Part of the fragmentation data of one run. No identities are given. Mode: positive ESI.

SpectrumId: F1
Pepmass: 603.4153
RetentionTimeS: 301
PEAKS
89.060 / 11.4
102.067 / 2.7
124.081 / 2.3
133.085 / 10.0
146.093 / 3.6
171.137 / 100.0
172.142 / 10.3
177.112 / 5.3
221.136 / 2.3
463.254 / 2.5
585.384 / 14.9
586.386 / 5.7
603.412 / 14.4

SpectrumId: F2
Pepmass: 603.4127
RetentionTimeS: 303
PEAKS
89.059 / 9.0
133.086 / 10.5
146.094 / 2.1
171.138 / 100.0
172.142 / 10.4
177.112 / 5.2
585.383 / 17.0
586.387 / 4.2
603.413 / 16.5

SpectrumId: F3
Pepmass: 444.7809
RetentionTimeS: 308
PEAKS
89.059 / 21.8
171.138 / 100.0
172.138 / 10.4
173.082 / 10.6
177.114 / 5.5
187.138 / 6.5
199.123 / 6.1
221.150 / 10.0
232.131 / 6.3
299.176 / 6.3
303.205 / 6.3
321.199 / 5.1
368.020 / 9.6
375.198 / 7.1
399.294 / 7.3
429.110 / 6.1
442.363 / 6.7
443.128 / 5.1

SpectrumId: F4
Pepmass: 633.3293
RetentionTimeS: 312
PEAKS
80.052 / 27.3
87.042 / 43.9
89.061 / 62.6
124.081 / 19.4
133.084 / 100.0
146.094 / 45.7
168.110 / 29.8
177.112 / 39.8
188.103 / 43.9
190.121 / 43.9
199.129 / 34.3
221.132 / 26.0
243.149 / 23.5
265.156 / 22.5
287.176 / 29.1
321.150 / 18.7
335.151 / 24.6
339.164 / 18.0

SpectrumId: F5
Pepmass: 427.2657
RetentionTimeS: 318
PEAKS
95.017 / 4.7
98.984 / 9.2
129.070 / 5.5
147.081 / 5.0
174.998 / 4.7
198.050 / 9.2
216.070 / 6.9
254.250 / 13.2
285.241 / 100.0
286.239 / 9.9
303.112 / 5.3
361.956 / 4.7
365.200 / 5.5
366.211 / 8.5
408.249 / 17.2
422.251 / 4.7
425.210 / 8.2
427.267 / 8.2

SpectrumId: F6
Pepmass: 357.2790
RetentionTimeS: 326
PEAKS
84.088 / 8.1
117.086 / 7.4
135.124 / 17.4
145.102 / 11.4
147.114 / 12.3
163.153 / 8.1
175.144 / 7.4
177.131 / 6.9
195.137 / 6.7
203.178 / 9.2
207.137 / 13.0
215.181 / 12.8
225.112 / 6.5
236.136 / 7.4
289.183 / 9.8
315.175 / 7.4
355.247 / 11.9
357.282 / 100.0

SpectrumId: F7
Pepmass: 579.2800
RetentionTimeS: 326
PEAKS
89.060 / 42.4
102.068 / 19.9
123.078 / 9.1
124.082 / 8.9
131.069 / 15.5
133.085 / 100.0
144.077 / 13.0
177.115 / 40.6
267.126 / 12.3
276.166 / 12.3
283.174 / 10.6
314.141 / 9.6
437.915 / 12.8
523.300 / 10.8
525.308 / 13.0
576.845 / 11.1
577.349 / 12.1
579.272 / 65.5

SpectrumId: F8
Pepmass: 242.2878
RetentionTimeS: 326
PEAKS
85.103 / 19.5
105.071 / 7.6
184.197 / 7.6
242.284 / 100.0

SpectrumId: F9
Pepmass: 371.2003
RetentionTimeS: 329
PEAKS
83.086 / 8.9
89.060 / 13.6
121.103 / 10.8
122.103 / 9.3
135.078 / 7.7
147.067 / 6.8
177.111 / 9.3
197.133 / 8.0
221.187 / 6.8
229.109 / 12.3
229.219 / 9.3
243.205 / 7.4
261.227 / 13.9
321.034 / 8.9
346.213 / 15.7
354.275 / 7.7
355.252 / 9.3
371.205 / 100.0

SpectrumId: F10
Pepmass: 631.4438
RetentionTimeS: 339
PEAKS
89.059 / 7.5
133.085 / 8.1
177.113 / 3.5
199.169 / 100.0
200.173 / 12.1
613.415 / 15.5
614.420 / 6.6
631.445 / 16.4

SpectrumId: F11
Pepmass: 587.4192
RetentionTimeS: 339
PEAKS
89.059 / 6.1
133.087 / 3.8
177.112 / 2.5
199.169 / 100.0
200.173 / 14.6
569.388 / 11.6
570.395 / 4.8
587.420 / 11.2

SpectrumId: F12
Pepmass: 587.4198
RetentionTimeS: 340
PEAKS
89.059 / 5.1
133.085 / 6.8
177.111 / 2.7
199.169 / 100.0
200.174 / 11.2
569.388 / 16.5
570.391 / 5.7
587.419 / 11.8

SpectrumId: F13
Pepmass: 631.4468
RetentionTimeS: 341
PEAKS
89.060 / 6.3
133.086 / 6.7
177.111 / 2.4
199.169 / 100.0
200.172 / 9.5
613.417 / 12.1
614.419 / 4.0
631.445 / 16.5

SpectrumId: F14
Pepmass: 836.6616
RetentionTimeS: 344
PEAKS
177.112 / 3.9
265.158 / 2.9
329.046 / 10.7
349.177 / 2.8
427.965 / 3.2
498.247 / 2.9
510.866 / 5.5
536.852 / 4.0
554.849 / 3.7
582.853 / 48.2
583.850 / 5.2
584.330 / 2.7
584.852 / 3.3
681.765 / 2.8
737.516 / 7.4
819.885 / 2.9
834.569 / 2.7
836.658 / 100.0

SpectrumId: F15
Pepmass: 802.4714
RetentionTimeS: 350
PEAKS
89.057 / 5.1
131.087 / 5.6
133.086 / 6.4
164.010 / 4.1
165.004 / 4.9
166.089 / 4.3
195.010 / 4.2
313.277 / 8.2
415.219 / 5.5
433.177 / 6.5
433.232 / 34.8
434.237 / 9.3
454.304 / 8.5
476.271 / 100.0
477.281 / 36.5
507.276 / 4.1
684.383 / 4.5
779.379 / 5.7

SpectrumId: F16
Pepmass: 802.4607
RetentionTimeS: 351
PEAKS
89.061 / 9.2
127.040 / 5.1
133.088 / 5.3
155.096 / 4.9
177.111 / 6.5
295.168 / 4.3
302.306 / 5.6
313.270 / 14.9
353.275 / 4.4
433.231 / 55.7
434.232 / 12.7
454.285 / 8.1
476.273 / 100.0
477.277 / 17.0
483.368 / 4.5
783.034 / 4.5
798.434 / 4.7
799.420 / 6.7

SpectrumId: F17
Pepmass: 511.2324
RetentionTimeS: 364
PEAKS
85.104 / 9.2
89.059 / 18.0
169.037 / 8.1
179.107 / 7.6
189.078 / 8.8
239.240 / 9.0
311.320 / 7.6
329.180 / 7.3
348.140 / 10.0
389.221 / 7.8
393.297 / 11.4
437.194 / 8.8
447.278 / 8.8
452.221 / 15.4
468.300 / 14.0
507.252 / 8.3
509.216 / 13.0
511.234 / 100.0

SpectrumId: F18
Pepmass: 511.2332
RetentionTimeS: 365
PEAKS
131.137 / 4.9
173.002 / 4.9
288.181 / 4.9
340.298 / 5.2
344.723 / 4.6
379.190 / 8.2
380.213 / 4.6
392.190 / 4.9
393.204 / 18.4
394.206 / 14.5
407.203 / 7.3
436.220 / 6.7
437.191 / 5.4
451.208 / 5.2
452.221 / 21.8
452.651 / 6.3
453.226 / 9.9
511.236 / 100.0

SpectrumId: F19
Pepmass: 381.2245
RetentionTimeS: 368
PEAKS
152.058 / 5.0
159.119 / 5.8
185.022 / 12.3
261.183 / 5.0
262.184 / 5.5
285.130 / 8.0
293.210 / 5.3
311.271 / 5.0
321.204 / 18.6
322.205 / 9.5
341.222 / 14.6
349.174 / 4.5
352.200 / 6.0
353.271 / 5.8
359.227 / 11.3
379.211 / 5.5
379.299 / 6.0
381.227 / 100.0

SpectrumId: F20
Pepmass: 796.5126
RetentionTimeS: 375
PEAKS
133.086 / 2.2
227.200 / 2.6
228.204 / 2.2
229.206 / 1.4
595.328 / 2.5
792.560 / 3.3
793.477 / 8.9
793.566 / 1.4
793.980 / 6.9
794.477 / 4.9
794.983 / 1.4
796.512 / 100.0

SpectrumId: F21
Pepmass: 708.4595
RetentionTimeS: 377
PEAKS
133.086 / 1.6
177.111 / 1.7
228.206 / 1.4
507.275 / 2.5
705.425 / 3.7
705.925 / 3.2
706.427 / 1.4
708.459 / 100.0

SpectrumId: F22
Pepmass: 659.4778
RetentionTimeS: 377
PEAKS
89.059 / 5.4
133.085 / 6.7
177.112 / 3.7
227.200 / 100.0
228.204 / 14.2
641.447 / 10.6
642.452 / 4.2
659.476 / 20.0

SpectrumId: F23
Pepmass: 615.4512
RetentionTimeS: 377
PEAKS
89.059 / 5.1
133.086 / 5.1
177.111 / 2.7
227.201 / 100.0
228.204 / 14.4
597.421 / 13.7
598.426 / 4.4
615.451 / 14.5

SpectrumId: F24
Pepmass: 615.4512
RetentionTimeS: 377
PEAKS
89.059 / 4.5
133.086 / 4.9
177.112 / 3.0
227.200 / 100.0
228.204 / 13.5
597.420 / 19.1
598.424 / 5.5
615.451 / 22.2

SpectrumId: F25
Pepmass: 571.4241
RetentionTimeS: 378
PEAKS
89.059 / 3.5
133.085 / 4.2
227.200 / 100.0
228.204 / 15.7
553.394 / 15.8
554.398 / 5.0
571.425 / 9.7

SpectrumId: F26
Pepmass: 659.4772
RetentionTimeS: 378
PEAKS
89.060 / 4.6
133.086 / 6.5
177.112 / 2.2
227.200 / 100.0
228.204 / 15.8
641.448 / 12.0
642.450 / 3.8
659.478 / 20.4

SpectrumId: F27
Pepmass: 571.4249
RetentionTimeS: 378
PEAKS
89.059 / 3.7
133.086 / 4.1
177.113 / 2.0
227.200 / 100.0
228.204 / 14.0
553.395 / 14.5
554.399 / 5.1
571.425 / 8.9

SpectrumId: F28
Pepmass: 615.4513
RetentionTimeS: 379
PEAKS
89.059 / 5.5
133.086 / 6.1
177.111 / 2.7
227.201 / 100.0
228.204 / 15.8
597.421 / 14.0
598.424 / 4.8
615.452 / 15.8

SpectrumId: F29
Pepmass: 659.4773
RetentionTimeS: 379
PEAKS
89.059 / 4.9
133.086 / 6.5
177.112 / 2.6
227.201 / 100.0
228.204 / 15.7
641.447 / 8.4
642.453 / 2.8
659.479 / 15.3

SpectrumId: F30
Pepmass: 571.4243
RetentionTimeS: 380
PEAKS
89.060 / 3.8
133.086 / 4.0
227.200 / 100.0
228.204 / 14.3
553.394 / 13.9
554.397 / 4.6
571.424 / 9.4

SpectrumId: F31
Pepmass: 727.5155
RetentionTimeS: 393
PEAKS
171.136 / 2.2
372.241 / 7.1
372.739 / 4.3
375.250 / 100.0
376.253 / 21.6
377.254 / 3.4
545.304 / 2.2
665.357 / 2.3
666.362 / 2.2
724.397 / 2.6
725.373 / 18.5

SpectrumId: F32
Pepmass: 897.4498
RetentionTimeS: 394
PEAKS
119.086 / 2.9
335.271 / 3.1
477.294 / 3.9
597.343 / 9.3
598.341 / 3.0
657.367 / 5.9
717.381 / 3.3
777.390 / 5.9
835.439 / 5.3
837.423 / 10.7
839.453 / 4.4
893.462 / 6.5
893.569 / 7.7
894.453 / 5.0
894.544 / 3.0
895.464 / 33.9
895.618 / 3.0
897.450 / 100.0

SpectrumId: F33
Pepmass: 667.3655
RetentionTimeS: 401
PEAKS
133.084 / 27.2
144.074 / 12.6
166.087 / 9.9
227.199 / 20.9
237.139 / 10.6
253.219 / 11.7
298.674 / 15.3
325.268 / 35.7
367.268 / 16.2
485.324 / 12.8
545.344 / 13.9
547.323 / 24.3
607.349 / 40.2
664.381 / 13.3
664.437 / 21.6
664.479 / 14.4
665.382 / 38.9
667.369 / 100.0

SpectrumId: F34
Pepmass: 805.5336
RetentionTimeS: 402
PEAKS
89.059 / 7.0
133.088 / 14.8
203.184 / 6.4
300.854 / 9.3
309.259 / 10.2
325.278 / 9.0
327.773 / 6.6
368.305 / 6.1
621.334 / 7.3
669.375 / 6.4
727.272 / 6.7
751.391 / 8.0
801.599 / 6.9
802.414 / 6.9
802.543 / 15.4
802.576 / 12.5
803.511 / 13.3
805.531 / 100.0

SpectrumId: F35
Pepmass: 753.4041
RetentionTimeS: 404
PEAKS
134.089 / 6.8
199.139 / 9.8
307.262 / 12.5
325.273 / 25.6
475.287 / 7.2
513.336 / 8.6
573.345 / 22.9
574.347 / 7.5
633.360 / 15.4
634.376 / 8.2
674.342 / 7.8
693.389 / 19.0
695.366 / 6.8
749.403 / 10.2
749.465 / 39.4
750.466 / 37.0
751.419 / 44.2
753.408 / 100.0

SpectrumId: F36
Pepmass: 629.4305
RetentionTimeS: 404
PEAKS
81.069 / 24.9
87.038 / 19.0
89.060 / 61.0
111.043 / 19.0
133.085 / 100.0
221.144 / 31.2
227.199 / 87.3
232.133 / 20.5
243.124 / 22.4
248.211 / 22.4
255.232 / 36.1
265.141 / 19.0
295.166 / 18.0
307.259 / 24.4
309.166 / 21.5
571.645 / 18.0
626.382 / 29.3
626.872 / 21.5

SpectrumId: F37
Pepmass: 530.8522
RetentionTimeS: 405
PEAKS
80.055 / 12.3
133.086 / 16.3
155.097 / 5.8
210.124 / 7.5
217.103 / 5.4
221.135 / 7.1
255.232 / 100.0
256.234 / 22.7
275.220 / 5.8
283.275 / 5.0
293.199 / 6.6
416.253 / 6.4
520.367 / 11.9
522.348 / 16.5
528.382 / 7.4
528.822 / 8.1
529.295 / 27.3
529.336 / 29.5

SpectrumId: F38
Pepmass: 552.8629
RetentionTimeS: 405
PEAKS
87.043 / 6.3
121.064 / 5.1
133.085 / 4.6
146.095 / 6.0
149.130 / 6.0
177.108 / 6.7
212.136 / 5.1
227.201 / 100.0
228.207 / 13.0
231.209 / 6.8
255.230 / 24.5
256.235 / 16.3
293.195 / 5.7
493.315 / 7.0
518.309 / 5.6
550.351 / 7.4
551.263 / 26.6
551.314 / 7.5

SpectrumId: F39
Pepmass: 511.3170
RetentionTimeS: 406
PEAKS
89.060 / 12.0
133.086 / 12.2
166.089 / 4.5
177.109 / 6.1
227.168 / 4.1
227.201 / 32.3
253.223 / 2.9
255.230 / 69.1
256.235 / 17.7
403.265 / 3.0
493.340 / 3.0
500.328 / 2.7
500.834 / 6.5
508.299 / 4.4
508.839 / 4.5
509.328 / 5.2
509.403 / 3.8
511.320 / 100.0

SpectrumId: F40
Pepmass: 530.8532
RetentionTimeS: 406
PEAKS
89.059 / 12.9
124.087 / 4.8
133.086 / 6.3
144.074 / 4.8
155.099 / 7.1
177.115 / 10.7
210.114 / 6.9
255.230 / 100.0
256.236 / 15.3
256.264 / 4.8
315.209 / 4.6
377.224 / 4.2
427.296 / 4.7
457.270 / 9.3
522.342 / 6.7
522.844 / 4.5
529.298 / 44.7
530.853 / 14.6

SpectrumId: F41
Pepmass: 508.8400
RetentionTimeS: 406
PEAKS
89.060 / 15.4
113.056 / 3.8
121.069 / 4.3
131.079 / 5.7
133.087 / 18.0
177.117 / 6.4
212.208 / 4.0
227.201 / 32.8
228.191 / 4.7
255.231 / 100.0
256.155 / 4.4
256.234 / 20.5
276.161 / 4.3
448.264 / 4.3
500.338 / 5.4
501.341 / 4.3
507.292 / 19.9
508.835 / 3.8

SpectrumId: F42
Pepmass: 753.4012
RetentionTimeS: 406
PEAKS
89.058 / 6.8
135.120 / 10.3
157.123 / 9.6
177.112 / 10.7
221.128 / 7.0
453.296 / 8.9
514.331 / 6.7
573.347 / 11.1
629.366 / 6.6
691.393 / 8.9
693.383 / 26.1
702.663 / 7.7
749.464 / 6.8
750.484 / 15.9
751.424 / 37.7
751.520 / 31.9
751.840 / 6.1
753.400 / 100.0

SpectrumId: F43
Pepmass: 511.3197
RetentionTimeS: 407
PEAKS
89.059 / 6.3
95.083 / 3.6
133.085 / 15.1
134.086 / 3.9
210.112 / 4.0
211.205 / 5.0
227.200 / 64.9
228.204 / 6.1
239.152 / 3.2
254.146 / 4.9
255.232 / 77.6
256.236 / 4.2
465.335 / 3.5
501.335 / 4.2
508.287 / 4.5
509.294 / 4.1
509.341 / 8.3
511.319 / 100.0

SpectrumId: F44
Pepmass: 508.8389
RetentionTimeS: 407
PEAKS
89.060 / 6.2
95.087 / 12.8
133.088 / 5.2
150.091 / 4.2
177.115 / 11.7
188.105 / 6.4
227.201 / 67.0
228.206 / 5.6
241.104 / 3.7
255.232 / 100.0
256.233 / 14.0
276.150 / 4.1
315.229 / 3.8
359.251 / 3.8
447.260 / 4.6
500.330 / 13.9
507.297 / 14.9
508.835 / 6.1

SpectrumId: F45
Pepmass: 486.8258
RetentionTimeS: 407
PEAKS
81.070 / 2.7
89.057 / 8.6
95.086 / 4.7
123.115 / 3.7
131.069 / 3.5
133.087 / 2.9
166.094 / 4.4
177.099 / 2.7
199.126 / 2.8
211.204 / 3.3
232.136 / 3.6
233.237 / 3.0
255.232 / 100.0
256.232 / 10.5
293.202 / 3.8
413.252 / 7.8
478.807 / 4.6
485.273 / 19.4

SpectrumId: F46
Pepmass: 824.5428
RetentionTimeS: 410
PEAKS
255.229 / 2.7
256.235 / 2.3
595.327 / 3.4
820.593 / 2.9
824.544 / 100.0

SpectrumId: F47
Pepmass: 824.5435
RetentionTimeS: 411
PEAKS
255.232 / 4.3
256.235 / 3.4
595.331 / 2.2
820.589 / 3.1
821.588 / 1.4
824.544 / 100.0

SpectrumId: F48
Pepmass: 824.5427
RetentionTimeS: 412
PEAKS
255.232 / 3.5
256.236 / 3.3
595.330 / 2.7
820.585 / 2.9
821.592 / 1.4
824.543 / 100.0

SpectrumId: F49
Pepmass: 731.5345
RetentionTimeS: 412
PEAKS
89.059 / 5.5
133.086 / 6.4
177.111 / 3.2
255.232 / 100.0
256.235 / 17.5
507.277 / 2.2
713.507 / 6.4
714.511 / 2.4
731.535 / 19.8

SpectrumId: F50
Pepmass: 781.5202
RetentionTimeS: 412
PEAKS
779.513 / 100.0
781.519 / 10.3

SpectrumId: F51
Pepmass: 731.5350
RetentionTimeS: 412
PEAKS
89.059 / 4.8
133.086 / 6.3
177.111 / 2.3
255.232 / 100.0
256.236 / 16.7
713.505 / 12.2
714.511 / 3.3
731.535 / 30.4

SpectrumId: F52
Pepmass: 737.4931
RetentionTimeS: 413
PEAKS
735.487 / 100.0
737.493 / 10.2

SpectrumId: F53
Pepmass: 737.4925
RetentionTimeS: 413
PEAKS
735.487 / 100.0
737.493 / 10.2

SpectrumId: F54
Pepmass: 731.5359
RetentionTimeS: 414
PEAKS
89.059 / 4.4
133.085 / 6.6
177.112 / 2.8
255.232 / 100.0
256.235 / 15.7
377.267 / 2.6
713.504 / 7.1
714.514 / 2.2
731.536 / 19.6

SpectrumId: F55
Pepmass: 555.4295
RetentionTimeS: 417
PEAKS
89.059 / 2.6
133.085 / 2.9
255.232 / 100.0
256.235 / 17.5
257.236 / 2.3
279.231 / 6.8
537.400 / 15.7
538.402 / 6.7
555.428 / 8.2

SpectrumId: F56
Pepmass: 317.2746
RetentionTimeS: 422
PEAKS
83.084 / 5.6
95.083 / 4.7
96.090 / 6.9
110.105 / 4.2
137.131 / 6.6
153.052 / 5.6
171.135 / 5.1
211.194 / 9.1
255.230 / 100.0
256.236 / 13.7
280.306 / 9.3
295.191 / 9.1
298.316 / 4.9
299.315 / 7.4

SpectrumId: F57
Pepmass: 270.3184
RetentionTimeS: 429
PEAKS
97.099 / 43.2
111.116 / 63.6
123.116 / 65.9
128.108 / 63.6
156.009 / 36.3
190.117 / 50.0
239.115 / 59.1
242.109 / 72.7
252.223 / 72.7
257.130 / 100.0

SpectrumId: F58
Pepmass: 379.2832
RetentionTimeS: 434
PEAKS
118.918 / 5.5
129.046 / 8.2
135.117 / 4.7
175.072 / 7.3
227.197 / 6.1
228.206 / 7.9
318.831 / 5.5
335.296 / 6.4
353.156 / 11.4
362.304 / 7.9
376.775 / 8.2
379.281 / 100.0

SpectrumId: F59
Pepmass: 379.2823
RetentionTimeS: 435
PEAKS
80.940 / 5.9
90.976 / 7.3
129.045 / 8.1
137.100 / 4.8
186.932 / 5.1
195.115 / 6.2
212.004 / 5.6
248.109 / 8.4
255.233 / 6.2
291.162 / 6.2
319.225 / 5.6
359.335 / 5.3
379.283 / 100.0

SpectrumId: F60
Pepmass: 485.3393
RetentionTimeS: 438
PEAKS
87.047 / 9.4
89.059 / 6.3
124.083 / 7.7
131.073 / 6.3
163.151 / 7.1
190.166 / 8.3
199.142 / 11.7
224.154 / 8.6
233.159 / 7.1
262.070 / 6.3
268.112 / 7.7
300.185 / 7.4
386.105 / 6.9
422.187 / 8.6
468.751 / 9.7
482.331 / 9.1
483.370 / 11.7
485.345 / 100.0

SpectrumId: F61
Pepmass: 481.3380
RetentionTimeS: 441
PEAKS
89.062 / 15.6
102.069 / 6.2
133.086 / 20.9
137.131 / 4.9
148.142 / 4.9
155.077 / 6.2
177.116 / 14.5
197.235 / 5.1
199.122 / 4.9
217.106 / 4.8
221.137 / 5.3
239.237 / 10.5
269.248 / 8.5
283.263 / 100.0
284.273 / 16.2
344.203 / 5.3
373.723 / 4.8
479.333 / 98.6

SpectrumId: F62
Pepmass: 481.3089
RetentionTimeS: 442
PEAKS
80.052 / 2.9
89.060 / 5.8
133.085 / 13.6
134.088 / 4.3
144.083 / 4.5
177.111 / 4.8
178.115 / 6.1
232.130 / 2.9
239.236 / 6.7
240.239 / 4.3
250.947 / 2.9
269.247 / 2.7
283.263 / 100.0
284.267 / 20.0
327.283 / 3.3
441.274 / 3.1
479.334 / 28.0
481.307 / 96.7

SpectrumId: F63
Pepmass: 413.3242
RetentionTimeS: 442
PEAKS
83.087 / 5.1
119.086 / 13.3
122.101 / 3.7
163.154 / 4.3
165.160 / 4.6
195.150 / 4.2
235.240 / 4.3
261.220 / 3.7
263.233 / 5.9
274.259 / 4.3
292.243 / 5.3
310.303 / 3.8
316.275 / 5.1
410.484 / 8.8
411.191 / 7.5
411.303 / 5.6
411.358 / 6.7
413.322 / 100.0

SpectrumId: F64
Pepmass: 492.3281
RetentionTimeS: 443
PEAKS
83.086 / 5.0
85.101 / 4.0
89.058 / 7.7
133.088 / 6.3
155.145 / 6.4
177.110 / 16.1
191.113 / 4.2
200.170 / 5.7
239.237 / 5.7
255.232 / 4.5
265.168 / 5.5
283.262 / 100.0
284.260 / 12.1
285.269 / 4.6
362.732 / 4.8
441.285 / 5.5
471.344 / 4.1
490.386 / 4.6

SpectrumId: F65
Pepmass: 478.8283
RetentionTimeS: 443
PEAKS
87.040 / 2.9
89.060 / 24.1
95.088 / 3.5
98.985 / 3.7
109.100 / 4.4
133.085 / 16.2
135.111 / 2.8
177.111 / 4.8
193.000 / 4.3
239.232 / 4.7
254.138 / 3.0
275.272 / 3.3
283.265 / 100.0
284.266 / 18.4
307.090 / 3.4
417.294 / 3.1
466.315 / 3.5
476.191 / 3.5

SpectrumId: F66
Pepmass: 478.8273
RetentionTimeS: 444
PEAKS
85.101 / 2.6
89.059 / 13.8
105.053 / 3.4
124.082 / 4.4
127.092 / 2.6
133.085 / 16.3
151.072 / 2.6
164.103 / 3.5
171.137 / 3.1
172.141 / 3.4
177.115 / 6.9
239.231 / 5.2
255.225 / 7.0
283.262 / 100.0
284.265 / 17.1
329.234 / 4.9
467.819 / 3.5
476.281 / 2.9

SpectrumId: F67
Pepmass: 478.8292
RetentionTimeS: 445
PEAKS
81.072 / 5.6
83.088 / 4.3
89.060 / 12.3
133.085 / 10.7
149.135 / 4.2
175.096 / 7.8
177.114 / 10.4
178.116 / 4.8
210.120 / 4.1
212.908 / 3.9
231.044 / 5.1
239.233 / 6.9
254.146 / 6.5
255.214 / 4.6
255.236 / 4.9
283.263 / 100.0
284.269 / 16.2
285.273 / 6.8

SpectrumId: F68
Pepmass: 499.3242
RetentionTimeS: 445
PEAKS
133.089 / 2.8
177.163 / 2.6
283.262 / 46.4
284.267 / 4.9
307.217 / 2.8
333.183 / 5.7
334.186 / 2.6
379.337 / 3.2
379.716 / 2.5
421.026 / 2.6
437.277 / 2.6
455.003 / 3.1
492.274 / 2.6
492.330 / 3.3
496.322 / 3.5
496.840 / 3.2
497.347 / 9.1
499.325 / 100.0

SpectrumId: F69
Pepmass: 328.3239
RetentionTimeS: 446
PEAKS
83.086 / 5.5
95.091 / 10.7
179.113 / 12.0
265.252 / 7.6
286.286 / 11.0
291.264 / 6.9
310.309 / 9.3
311.301 / 8.6
312.306 / 7.2
328.323 / 100.0

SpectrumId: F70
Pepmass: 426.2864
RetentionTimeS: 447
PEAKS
84.078 / 22.8
144.083 / 25.2
157.155 / 26.0
169.090 / 22.0
171.086 / 18.1
191.104 / 20.5
193.154 / 17.3
240.151 / 26.8
259.202 / 17.3
261.184 / 33.9
271.240 / 22.0
283.261 / 100.0
296.053 / 18.9
322.316 / 27.6
365.299 / 21.3
410.302 / 20.5
410.347 / 18.9
424.327 / 20.5

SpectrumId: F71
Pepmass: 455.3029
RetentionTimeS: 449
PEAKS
81.072 / 4.1
105.069 / 4.4
108.049 / 3.7
117.090 / 4.3
170.958 / 7.6
199.154 / 3.9
206.155 / 5.4
231.204 / 5.4
239.236 / 4.8
239.930 / 3.1
261.189 / 4.4
282.290 / 4.8
288.074 / 3.9
383.274 / 4.1
452.775 / 5.2
453.306 / 3.9
453.355 / 5.4
455.297 / 100.0

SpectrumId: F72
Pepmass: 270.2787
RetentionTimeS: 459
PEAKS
85.100 / 3.6
97.099 / 2.0
123.117 / 1.3
129.125 / 1.6
172.168 / 1.7
184.073 / 2.1
211.243 / 1.8
212.930 / 1.2
254.240 / 1.0
270.280 / 100.0

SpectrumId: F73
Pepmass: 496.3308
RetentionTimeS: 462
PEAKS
89.059 / 14.1
99.085 / 9.3
117.093 / 9.0
169.191 / 9.0
176.136 / 7.6
181.125 / 8.2
187.044 / 7.6
229.811 / 9.6
241.104 / 7.3
283.263 / 100.0
284.270 / 23.7
285.271 / 14.4
315.063 / 11.5
373.221 / 14.1
385.243 / 11.3
433.342 / 7.3
477.377 / 22.3
494.563 / 10.7

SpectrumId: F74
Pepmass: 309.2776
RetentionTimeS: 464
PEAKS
81.070 / 10.3
83.087 / 8.4
161.099 / 7.1
173.133 / 5.8
196.872 / 6.8
203.956 / 6.8
236.870 / 10.6
239.179 / 9.3
270.278 / 6.1
291.272 / 6.4
307.260 / 7.7
309.274 / 100.0

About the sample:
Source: Homo sapiens
Instrument: maXis impact HD
Run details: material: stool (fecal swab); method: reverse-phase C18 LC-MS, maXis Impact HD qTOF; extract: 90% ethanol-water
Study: American Gut Phase 1 - Metabolomics
Repository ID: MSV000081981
